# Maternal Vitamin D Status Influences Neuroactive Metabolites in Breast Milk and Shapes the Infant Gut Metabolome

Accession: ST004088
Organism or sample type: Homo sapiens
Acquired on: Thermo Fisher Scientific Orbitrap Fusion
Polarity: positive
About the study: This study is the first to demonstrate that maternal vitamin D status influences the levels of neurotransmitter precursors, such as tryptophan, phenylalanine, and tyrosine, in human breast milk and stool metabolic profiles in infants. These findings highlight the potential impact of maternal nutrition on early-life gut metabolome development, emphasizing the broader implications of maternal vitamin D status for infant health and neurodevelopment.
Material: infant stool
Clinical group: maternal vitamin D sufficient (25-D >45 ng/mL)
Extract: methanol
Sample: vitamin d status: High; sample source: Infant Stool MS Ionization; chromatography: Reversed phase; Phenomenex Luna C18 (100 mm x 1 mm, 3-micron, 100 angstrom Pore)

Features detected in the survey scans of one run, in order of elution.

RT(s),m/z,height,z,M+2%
970,271.1216,2.5e4,-,-
970,546.2725,2.2e4,-,-
970,387.2528,1.3e5,1,-
970,422.2898,3.3e4,1,-
971,570.3417,4.9e4,-,-
971,110.0201,4.4e4,-,-
972,369.3476,1.2e5,1,5
972,415.3205,3.0e4,-,-
973,521.3943,2.5e4,-,-
974,451.3414,6.6e4,1,-
974,636.4094,7.8e4,1,-
974,318.3002,7.5e4,1,-
975,330.2460,1.2e5,1,5
975,510.3420,5.3e4,1,-
975,180.1383,2.3e4,-,-
976,483.3312,2.7e4,1,-
976,532.2933,2.6e4,-,-
976,221.0743,9.8e4,1,-
976,393.2974,6.0e4,-,-
976,392.2793,4.1e4,1,-
978,338.7287,5.8e4,2,-
978,360.1840,3.0e4,-,-
978,568.3277,2.8e4,1,-
978,464.3002,2.5e4,1,-
979,480.2124,3.4e4,1,-
979,148.0869,3.4e4,-,-
980,217.9566,6.8e4,-,-
980,448.3054,4.6e4,1,-
980,408.3107,2.9e4,-,-
981,425.3106,2.4e4,-,-
981,595.2754,3.1e4,-,-
982,214.1802,2.7e4,-,-
982,211.1329,2.2e4,-,-
983,467.3363,1.0e5,1,-
983,117.0910,5.4e4,-,-
985,431.3153,3.9e4,-,-
985,387.3216,3.1e4,1,-
985,540.3712,2.7e4,1,-
985,288.1531,2.2e4,-,-
985,450.3210,3.3e4,1,-
